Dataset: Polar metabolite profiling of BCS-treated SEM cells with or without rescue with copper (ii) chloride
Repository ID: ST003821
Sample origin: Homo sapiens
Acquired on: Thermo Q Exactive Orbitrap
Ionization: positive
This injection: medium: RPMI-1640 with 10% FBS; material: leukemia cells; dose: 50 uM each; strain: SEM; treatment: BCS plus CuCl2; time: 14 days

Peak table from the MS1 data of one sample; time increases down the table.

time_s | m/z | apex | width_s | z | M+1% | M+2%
382 | 192.138 | 1.2e5 | 40 | - | - | -
382 | 203.062 | 1.1e5 | 69 | - | - | -
382 | 156.081 | 9.3e4 | 6 | - | - | -
382 | 441.003 | 6.6e4 | 47 | - | - | -
382 | 305.140 | 6.6e4 | 40 | - | - | -
382 | 177.112 | 6.6e4 | 10 | - | - | -
384 | 129.066 | 1.8e5 | 34 | - | - | -
384 | 838.904 | 1.2e5 | 28 | - | - | -
384 | 168.138 | 9.0e4 | 74 | - | - | -
384 | 275.124 | 7.9e4 | 21 | - | - | -
384 | 125.023 | 7.2e4 | 12 | - | - | -
385 | 140.044 | 4.6e5 | 21 | - | - | -
385 | 155.075 | 2.2e5 | 21 | - | - | -
385 | 138.054 | 1.8e5 | 6 | - | - | -
385 | 386.161 | 1.2e5 | 80 | - | - | -
385 | 435.218 | 9.9e4 | 26 | - | - | -
385 | 312.126 | 8.6e4 | 58 | - | - | -
385 | 632.042 | 8.1e4 | 44 | - | - | -
385 | 723.508 | 7.6e4 | 12 | - | - | -
385 | 279.093 | 7.0e4 | 52 | - | - | -
387 | 104.053 | 7.1e5 | 22 | - | - | -
387 | 721.502 | 5.1e5 | 145 | - | - | -
387 | 137.045 | 4.5e5 | 24 | - | - | -
387 | 444.378 | 4.5e5 | 133 | - | - | -
387 | 156.077 | 1.5e5 | 10 | - | - | -
387 | 210.100 | 1.0e5 | 41 | - | - | -
387 | 151.058 | 8.6e4 | 18 | - | - | -
387 | 136.062 | 7.1e4 | 58 | - | - | -
387 | 200.128 | 7.1e4 | 28 | - | - | -
387 | 174.112 | 6.9e4 | 16 | - | - | -
388 | 146.060 | 3.4e5 | 21 | - | - | -
388 | 132.081 | 1.3e5 | 18 | - | - | -
388 | 111.059 | 7.8e4 | 15 | - | - | -
388 | 125.096 | 6.9e4 | 15 | - | - | -
388 | 250.988 | 6.3e4 | 53 | - | - | -
390 | 836.906 | 4.5e5 | 40 | - | - | -
390 | 107.065 | 2.1e5 | 21 | - | - | -
390 | 186.076 | 1.9e5 | 51 | - | - | -
390 | 91.054 | 8.7e4 | 63 | - | - | -
390 | 398.113 | 8.4e4 | 21 | - | - | -
390 | 73.065 | 7.8e4 | 81 | - | - | -
390 | 308.117 | 7.5e4 | 21 | - | - | -
390 | 601.068 | 7.5e4 | 10 | - | - | -
390 | 157.064 | 6.5e4 | 13 | - | - | -
391 | 189.087 | 5.9e5 | 19 | - | - | -
391 | 157.071 | 2.8e5 | 19 | - | - | -
391 | 144.081 | 2.3e5 | 18 | - | - | -
391 | 118.065 | 2.0e5 | 25 | - | - | -
391 | 170.117 | 2.0e5 | 24 | - | - | -
391 | 438.219 | 1.8e5 | 124 | - | - | -
391 | 370.118 | 1.5e5 | 19 | - | - | -
391 | 631.048 | 1.5e5 | 53 | - | - | -
391 | 215.139 | 1.3e5 | 94 | - | - | -
391 | 123.040 | 8.0e4 | 56 | - | - | -
391 | 462.361 | 7.8e4 | 47 | - | - | -
391 | 170.060 | 7.2e4 | 16 | - | - | -
393 | 156.067 | 2.8e5 | 9 | - | - | -
393 | 123.055 | 2.5e5 | 21 | - | - | -
393 | 191.103 | 1.8e5 | 16 | - | - | -
393 | 157.079 | 9.2e4 | 19 | - | - | -
393 | 370.166 | 8.1e4 | 47 | - | - | -
393 | 519.259 | 8.0e4 | 44 | - | - | -
393 | 412.388 | 7.8e4 | 37 | - | - | -
393 | 138.044 | 6.3e4 | 10 | - | - | -
394 | 837.909 | 1.8e5 | 40 | - | - | -
396 | 440.941 | 1.6e5 | 46 | - | - | -
396 | 199.071 | 1.2e5 | 19 | - | - | -
396 | 305.059 | 7.1e4 | 18 | - | - | -
397 | 217.082 | 7.1e5 | 16 | - | - | -
397 | 146.118 | 6.6e4 | 53 | - | - | -
400 | 391.002 | 1.0e5 | 50 | - | - | -
400 | 126.091 | 6.9e4 | 27 | - | - | -
400 | 145.985 | 6.8e4 | 31 | - | - | -
402 | 118.123 | 2.3e5 | 13 | - | - | -
402 | 261.108 | 7.5e4 | 16 | - | - | -
402 | 103.955 | 6.6e4 | 30 | - | - | -
402 | 218.085 | 6.4e4 | 10 | - | - | -
403 | 782.955 | 1.6e5 | 27 | - | - | -
403 | 313.102 | 1.3e5 | 18 | - | - | -
403 | 177.055 | 6.8e4 | 28 | - | - | -
405 | 178.123 | 2.6e5 | 18 | - | - | -
405 | 304.050 | 2.6e5 | 82 | - | - | -
405 | 111.055 | 2.4e5 | 25 | - | - | -
405 | 404.980 | 1.3e5 | 56 | - | - | -
405 | 373.279 | 9.0e4 | 19 | - | - | -
405 | 282.119 | 8.7e4 | 13 | - | - | -
405 | 235.080 | 7.9e4 | 49 | - | - | -
405 | 477.367 | 6.8e4 | 21 | - | - | -
406 | 286.248 | 1.2e5 | 111 | - | - | -
406 | 457.303 | 1.1e5 | 121 | - | - | -
406 | 207.017 | 1.1e5 | 123 | - | - | -
406 | 124.023 | 7.6e4 | 27 | - | - | -
406 | 204.134 | 6.5e4 | 7 | - | - | -
407 | 90.091 | 4.0e5 | 15 | - | - | -
407 | 359.012 | 2.1e5 | 28 | - | - | -
407 | 375.006 | 1.6e5 | 34 | - | - | -
407 | 302.243 | 1.3e5 | 64 | - | - | -
407 | 820.913 | 1.0e5 | 30 | - | - | -
407 | 438.058 | 8.9e4 | 52 | - | - | -
407 | 247.128 | 7.0e4 | 10 | - | - | -
409 | 173.165 | 4.0e5 | 15 | - | - | -
409 | 193.002 | 1.1e5 | 69 | - | - | -
409 | 150.076 | 9.7e4 | 22 | - | - | -
410 | 134.081 | 3.8e5 | 22 | - | - | -
410 | 372.991 | 2.1e5 | 30 | - | - | -
410 | 202.017 | 8.7e4 | 41 | - | - | -
410 | 402.963 | 6.6e4 | 22 | - | - | -
412 | 386.988 | 1.1e5 | 25 | - | - | -
412 | 139.988 | 7.8e4 | 71 | - | - | -
412 | 367.092 | 7.1e4 | 27 | - | - | -
413 | 212.102 | 4.9e5 | 21 | 1 | 10 | -
413 | 148.097 | 2.9e5 | 25 | - | - | -
413 | 113.107 | 2.7e5 | 19 | - | - | -
415 | 345.086 | 4.6e5 | 13 | 1 | 23 | -
415 | 420.034 | 9.2e4 | 12 | - | - | -
416 | 130.086 | 2.7e5 | 24 | - | - | -
416 | 408.970 | 2.5e5 | 19 | - | - | -
416 | 804.938 | 2.1e5 | 30 | 1 | 38 | -
416 | 415.079 | 1.0e5 | 16 | - | - | -
416 | 79.021 | 7.3e4 | 25 | - | - | -
416 | 469.028 | 6.8e4 | 18 | - | - | -
416 | 141.139 | 6.5e4 | 7 | - | - | -
416 | 211.096 | 6.5e4 | 43 | - | - | -
418 | 203.139 | 8.1e5 | 16 | 1 | 9 | -
418 | 772.964 | 1.8e5 | 13 | 1 | 36 | -
418 | 142.035 | 1.4e5 | 21 | - | - | -
418 | 481.112 | 1.1e5 | 18 | - | - | -
418 | 424.944 | 9.6e4 | 16 | - | - | -
418 | 247.109 | 7.2e4 | 6 | - | - | -
419 | 165.051 | 7.4e5 | 28 | - | - | -
419 | 230.113 | 4.1e5 | 16 | - | - | -
419 | 103.039 | 2.2e5 | 21 | - | - | -
419 | 181.028 | 2.1e5 | 24 | - | - | -
419 | 224.039 | 1.6e5 | 15 | - | - | -
419 | 183.061 | 1.3e5 | 34 | - | - | -
419 | 154.134 | 9.9e4 | 39 | - | - | -
419 | 162.009 | 7.8e4 | 24 | - | - | -
419 | 206.077 | 7.2e4 | 25 | - | - | -
419 | 218.988 | 6.2e4 | 7 | - | - | -
421 | 167.048 | 1.1e5 | 28 | - | - | -
421 | 140.002 | 1.1e5 | 22 | - | - | -
421 | 124.024 | 9.5e4 | 13 | - | - | -
421 | 122.070 | 9.2e4 | 18 | - | - | -
421 | 142.134 | 6.7e4 | 21 | - | - | -
421 | 277.048 | 6.5e4 | 9 | - | - | -
422 | 129.066 | 5.5e5 | 16 | - | - | -
422 | 241.080 | 3.4e5 | 10 | - | - | -
422 | 166.097 | 3.1e5 | 18 | - | - | -
422 | 413.140 | 1.7e5 | 7 | - | - | -
422 | 806.936 | 8.6e4 | 27 | - | - | -
424 | 287.087 | 5.6e5 | 9 | - | - | -
424 | 289.102 | 5.0e5 | 9 | - | - | -
424 | 404.959 | 4.8e5 | 7 | - | - | -
424 | 216.086 | 4.5e5 | 12 | - | - | -
424 | 149.071 | 2.6e5 | 9 | - | - | -
424 | 754.978 | 2.4e5 | 6 | - | - | -
424 | 486.062 | 2.3e5 | 7 | - | - | -
424 | 297.068 | 2.1e5 | 9 | - | - | -
424 | 784.952 | 1.9e5 | 12 | - | - | -
424 | 458.124 | 1.7e5 | 7 | - | - | -
424 | 433.137 | 1.6e5 | 6 | - | - | -
424 | 296.087 | 1.6e5 | 6 | - | - | -
424 | 244.092 | 1.5e5 | 12 | - | - | -
424 | 776.960 | 1.3e5 | 6 | - | - | -
424 | 283.092 | 1.1e5 | 6 | - | - | -
425 | 154.050 | 8.6e5 | 10 | - | - | -
425 | 199.060 | 8.5e5 | 6 | - | - | -
425 | 182.048 | 8.3e5 | 7 | - | - | -
425 | 202.071 | 8.1e5 | 10 | - | - | -
425 | 187.071 | 8.0e5 | 12 | - | - | -
425 | 184.060 | 6.7e5 | 10 | - | - | -
425 | 229.118 | 5.7e5 | 9 | - | - | -
425 | 273.072 | 5.6e5 | 9 | - | - | -
425 | 174.040 | 5.5e5 | 9 | - | - | -
425 | 213.087 | 5.2e5 | 10 | - | - | -
425 | 217.071 | 5.0e5 | 10 | - | - | -
425 | 244.081 | 4.9e5 | 10 | - | - | -
425 | 255.097 | 4.9e5 | 9 | - | - | -
425 | 394.021 | 4.6e5 | 9 | - | - | -
425 | 84.044 | 4.4e5 | 19 | - | - | -
425 | 230.066 | 4.3e5 | 10 | - | - | -
425 | 204.087 | 4.2e5 | 10 | - | - | -
425 | 205.082 | 4.2e5 | 7 | - | - | -
425 | 153.066 | 4.2e5 | 10 | - | - | -
425 | 172.060 | 4.2e5 | 10 | - | - | -
425 | 141.066 | 4.1e5 | 10 | - | - | -
425 | 199.071 | 4.0e5 | 10 | - | - | -
425 | 252.108 | 3.9e5 | 9 | - | - | -
425 | 276.071 | 3.8e5 | 9 | - | - | -
425 | 348.993 | 3.4e5 | 9 | - | - | -
425 | 216.098 | 3.4e5 | 9 | - | - | -
425 | 259.092 | 3.2e5 | 10 | - | - | -
425 | 143.045 | 3.2e5 | 6 | - | - | -
425 | 513.080 | 3.1e5 | 7 | - | - | -
425 | 243.097 | 3.0e5 | 9 | - | - | -
425 | 227.066 | 3.0e5 | 9 | - | - | -
425 | 245.065 | 3.0e5 | 7 | - | - | -
425 | 718.057 | 2.9e5 | 7 | - | - | -
425 | 200.055 | 2.9e5 | 12 | - | - | -
425 | 168.065 | 2.9e5 | 9 | - | - | -
425 | 140.034 | 2.8e5 | 10 | - | - | -
425 | 225.087 | 2.7e5 | 12 | - | - | -
425 | 226.071 | 2.6e5 | 10 | - | - | -
425 | 245.113 | 2.5e5 | 10 | - | - | -
425 | 186.076 | 2.4e5 | 10 | - | - | -
425 | 185.056 | 2.4e5 | 7 | - | - | -
425 | 195.076 | 2.4e5 | 12 | - | - | -
425 | 274.080 | 2.4e5 | 6 | - | - | -
425 | 144.066 | 2.4e5 | 10 | - | - | -
425 | 188.055 | 2.3e5 | 6 | - | - | -
425 | 285.059 | 2.3e5 | 9 | - | - | -
425 | 258.108 | 2.2e5 | 7 | - | - | -
425 | 131.034 | 2.2e5 | 7 | - | - | -
425 | 214.082 | 2.1e5 | 9 | - | - | -
425 | 126.055 | 2.1e5 | 10 | - | - | -
425 | 272.088 | 2.1e5 | 9 | - | - | -
425 | 162.076 | 2.1e5 | 12 | - | - | -
425 | 196.060 | 2.1e5 | 10 | - | - | -
425 | 319.065 | 2.1e5 | 9 | - | - | -
425 | 278.086 | 2.1e5 | 9 | - | - | -
425 | 366.073 | 2.0e5 | 7 | - | - | -
425 | 315.070 | 2.0e5 | 10 | - | - | -
425 | 125.035 | 1.9e5 | 7 | - | - | -
425 | 231.061 | 1.9e5 | 7 | - | - | -
425 | 192.050 | 1.9e5 | 7 | - | - | -
425 | 271.093 | 1.9e5 | 13 | - | - | -
425 | 169.061 | 1.8e5 | 10 | - | - | -
425 | 248.076 | 1.7e5 | 10 | - | - | -
425 | 197.044 | 1.6e5 | 9 | - | - | -
425 | 211.071 | 1.6e5 | 10 | - | - | -
425 | 371.191 | 1.6e5 | 7 | - | - | -
425 | 317.097 | 1.5e5 | 7 | - | - | -
425 | 306.117 | 1.5e5 | 6 | - | - | -
425 | 308.097 | 1.4e5 | 7 | - | - | -
425 | 198.087 | 1.4e5 | 10 | - | - | -
425 | 161.092 | 1.4e5 | 41 | - | - | -
425 | 135.055 | 1.4e5 | 7 | - | - | -
425 | 239.066 | 1.4e5 | 9 | - | - | -
425 | 265.032 | 1.4e5 | 7 | - | - | -
425 | 391.086 | 1.3e5 | 9 | - | - | -
425 | 315.118 | 1.3e5 | 6 | - | - | -
425 | 215.055 | 1.2e5 | 9 | - | - | -
425 | 224.055 | 1.2e5 | 9 | - | - | -
425 | 301.102 | 1.2e5 | 12 | - | - | -
425 | 212.055 | 1.2e5 | 10 | - | - | -
425 | 373.074 | 1.1e5 | 10 | - | - | -
425 | 288.107 | 1.1e5 | 12 | - | - | -
425 | 373.122 | 1.1e5 | 6 | - | - | -
425 | 253.081 | 1.0e5 | 7 | - | - | -
425 | 286.091 | 8.9e4 | 10 | - | - | -
427 | 172.024 | 6.7e5 | 10 | - | - | -
427 | 121.069 | 6.0e5 | 22 | - | - | -
427 | 190.107 | 5.6e5 | 12 | - | - | -
427 | 183.076 | 5.4e5 | 10 | - | - | -
427 | 187.108 | 5.3e5 | 9 | - | - | -
427 | 371.052 | 4.9e5 | 7 | - | - | -
427 | 260.076 | 4.8e5 | 12 | - | - | -
427 | 158.045 | 4.0e5 | 9 | - | - | -
427 | 190.071 | 4.0e5 | 9 | - | - | -
427 | 113.023 | 3.9e5 | 9 | - | - | -
427 | 217.118 | 3.8e5 | 10 | - | - | -
427 | 222.097 | 3.4e5 | 12 | - | - | -
427 | 250.092 | 3.3e5 | 12 | - | - | -
427 | 331.065 | 3.2e5 | 9 | - | - | -
427 | 164.055 | 3.2e5 | 9 | - | - | -
427 | 277.102 | 2.9e5 | 13 | - | - | -
427 | 325.063 | 2.9e5 | 9 | - | - | -
427 | 228.086 | 2.7e5 | 10 | - | - | -
427 | 559.995 | 2.6e5 | 13 | - | - | -
427 | 242.066 | 2.5e5 | 13 | - | - | -
427 | 121.040 | 2.4e5 | 10 | - | - | -
427 | 361.076 | 2.0e5 | 9 | - | - | -
427 | 290.087 | 1.9e5 | 7 | - | - | -
427 | 160.097 | 1.9e5 | 13 | - | - | -
427 | 198.076 | 1.9e5 | 12 | - | - | -
427 | 228.098 | 1.7e5 | 10 | - | - | -
427 | 240.050 | 1.7e5 | 6 | - | - | -
427 | 454.054 | 1.6e5 | 6 | - | - | -
427 | 165.066 | 1.5e5 | 10 | - | - | -
427 | 272.076 | 1.5e5 | 9 | - | - | -
427 | 180.065 | 1.5e5 | 7 | - | - | -
427 | 181.050 | 1.5e5 | 10 | - | - | -
427 | 181.061 | 1.4e5 | 7 | - | - | -
427 | 227.055 | 1.4e5 | 9 | - | - | -
427 | 273.108 | 1.3e5 | 10 | - | - | -
427 | 160.060 | 1.3e5 | 9 | - | - | -
427 | 187.060 | 1.3e5 | 18 | - | - | -
427 | 561.992 | 1.3e5 | 7 | - | - | -
427 | 246.097 | 1.2e5 | 9 | - | - | -
427 | 357.080 | 1.2e5 | 9 | - | - | -
427 | 304.102 | 1.2e5 | 13 | - | - | -
427 | 341.181 | 1.1e5 | 7 | - | - | -
427 | 258.061 | 1.1e5 | 10 | - | - | -
427 | 274.092 | 1.1e5 | 9 | - | - | -
427 | 85.028 | 1.1e5 | 21 | - | - | -
427 | 237.087 | 1.1e5 | 6 | - | - | -
427 | 327.069 | 1.0e5 | 6 | - | - | -
427 | 114.055 | 9.4e4 | 32 | - | - | -
427 | 120.061 | 9.0e4 | 13 | - | - | -
427 | 194.092 | 8.9e4 | 13 | - | - | -
428 | 127.050 | 6.7e5 | 10 | - | - | -
428 | 123.097 | 6.6e5 | 10 | - | - | -
428 | 225.039 | 4.0e5 | 9 | - | - | -
428 | 160.133 | 3.9e5 | 15 | - | - | -
428 | 207.062 | 2.6e5 | 7 | - | - | -
428 | 205.118 | 2.6e5 | 12 | - | - | -
428 | 170.045 | 1.9e5 | 12 | - | - | -
428 | 302.086 | 1.8e5 | 13 | - | - | -
428 | 506.256 | 1.7e5 | 71 | - | - | -
428 | 242.077 | 1.5e5 | 12 | - | - | -
428 | 76.088 | 1.3e5 | 7 | - | - | -
428 | 206.139 | 1.3e5 | 7 | - | - | -
428 | 262.092 | 1.3e5 | 9 | - | - | -
428 | 166.051 | 1.3e5 | 16 | - | - | -
428 | 189.123 | 1.1e5 | 61 | - | - | -
428 | 81.045 | 9.3e4 | 34 | - | - | -
428 | 170.007 | 8.6e4 | 15 | - | - | -
430 | 155.010 | 3.7e5 | 7 | - | - | -
430 | 175.071 | 1.5e5 | 9 | - | - | -
430 | 260.113 | 1.3e5 | 9 | - | - | -
430 | 124.095 | 1.3e5 | 6 | - | - | -
430 | 159.113 | 1.1e5 | 34 | - | - | -
430 | 288.202 | 9.0e4 | 12 | - | - | -
430 | 253.154 | 7.0e4 | 52 | - | - | -
431 | 161.056 | 5.4e5 | 9 | - | - | -
431 | 270.073 | 1.4e5 | 6 | - | - | -
431 | 287.013 | 1.3e5 | 6 | - | - | -
431 | 228.232 | 9.6e4 | 145 | - | - | -
433 | 156.102 | 5.1e5 | 15 | - | - | -
433 | 176.092 | 3.0e5 | 13 | - | - | -
433 | 170.117 | 2.0e5 | 18 | - | - | -
433 | 147.092 | 2.0e5 | 130 | - | - | -
433 | 164.092 | 1.6e5 | 12 | - | - | -
433 | 112.076 | 1.5e5 | 34 | - | - | -
433 | 174.112 | 1.3e5 | 29 | - | - | -
433 | 276.118 | 1.3e5 | 7 | - | - | -
433 | 203.062 | 1.1e5 | 46 | - | - | -
433 | 142.134 | 7.8e4 | 15 | - | - | -
434 | 116.076 | 7.4e5 | 15 | - | - | -
434 | 150.128 | 3.5e5 | 144 | - | - | -
434 | 324.091 | 3.4e5 | 13 | - | - | -
434 | 116.063 | 2.9e5 | 13 | - | - | -
434 | 121.087 | 2.8e5 | 16 | - | - | -
434 | 203.175 | 2.6e5 | 153 | - | - | -
434 | 122.088 | 2.4e5 | 13 | - | - | -
434 | 518.256 | 2.1e5 | 121 | - | - | -
434 | 112.087 | 1.7e5 | 44 | - | - | -
434 | 247.087 | 1.6e5 | 18 | - | - | -
434 | 422.128 | 1.3e5 | 12 | - | - | -
434 | 122.090 | 1.3e5 | 15 | - | - | -
434 | 537.166 | 9.8e4 | 16 | - | - | -
434 | 310.175 | 9.0e4 | 13 | - | - | -
434 | 352.320 | 7.6e4 | 55 | - | - | -
436 | 122.079 | 3.3e5 | 10 | - | - | -
436 | 122.089 | 3.2e5 | 15 | - | - | -
436 | 612.994 | 2.9e5 | 12 | - | - | -
436 | 329.047 | 2.7e5 | 16 | - | - | -
436 | 213.123 | 2.2e5 | 140 | - | - | -
436 | 501.389 | 1.6e5 | 19 | - | - | -
436 | 378.138 | 1.3e5 | 15 | - | - | -
436 | 219.019 | 1.1e5 | 10 | - | - | -
436 | 103.955 | 9.8e4 | 41 | - | - | -
436 | 381.170 | 9.4e4 | 36 | - | - | -
436 | 359.253 | 9.2e4 | 16 | - | - | -
436 | 350.156 | 8.0e4 | 7 | - | - | -
437 | 327.157 | 4.3e5 | 16 | 1 | 16 | 18
437 | 173.092 | 3.1e5 | 19 | - | - | -
437 | 294.054 | 2.9e5 | 217 | - | - | -
437 | 231.134 | 2.2e5 | 10 | - | - | -
437 | 194.048 | 2.1e5 | 24 | - | - | -
437 | 506.346 | 1.6e5 | 15 | - | - | -
437 | 230.077 | 1.3e5 | 15 | - | - | -
437 | 87.104 | 1.2e5 | 30 | - | - | -
437 | 152.128 | 1.2e5 | 52 | - | - | -
437 | 270.115 | 1.2e5 | 59 | - | - | -
437 | 151.112 | 1.1e5 | 30 | - | - | -
437 | 239.128 | 1.1e5 | 145 | - | - | -
437 | 333.171 | 1.0e5 | 15 | - | - | -
437 | 234.149 | 9.6e4 | 58 | - | - | -
437 | 502.243 | 8.9e4 | 48 | - | - | -
437 | 378.967 | 7.0e4 | 10 | - | - | -
437 | 462.145 | 6.7e4 | 9 | - | - | -
439 | 296.130 | 8.7e5 | 283 | - | - | -
439 | 156.072 | 5.2e5 | 7 | - | - | -
439 | 191.103 | 5.0e5 | 6 | - | - | -
439 | 249.108 | 4.3e5 | 7 | - | - | -
439 | 157.097 | 3.1e5 | 15 | - | - | -
439 | 778.509 | 2.4e5 | 18 | 1 | 44 | -
439 | 372.138 | 1.4e5 | 7 | - | - | -
439 | 254.108 | 1.4e5 | 62 | - | - | -
439 | 289.055 | 1.4e5 | 25 | - | - | -
439 | 498.280 | 1.3e5 | 15 | - | - | -
439 | 814.927 | 1.3e5 | 19 | - | - | -
439 | 534.379 | 1.1e5 | 15 | - | - | -
439 | 249.185 | 9.2e4 | 53 | - | - | -
439 | 446.980 | 8.6e4 | 21 | - | - | -
439 | 237.147 | 8.1e4 | 9 | - | - | -
439 | 172.170 | 7.0e4 | 42 | - | - | -
439 | 89.071 | 6.5e4 | 18 | - | - | -
439 | 74.072 | 6.4e4 | 9 | - | - | -
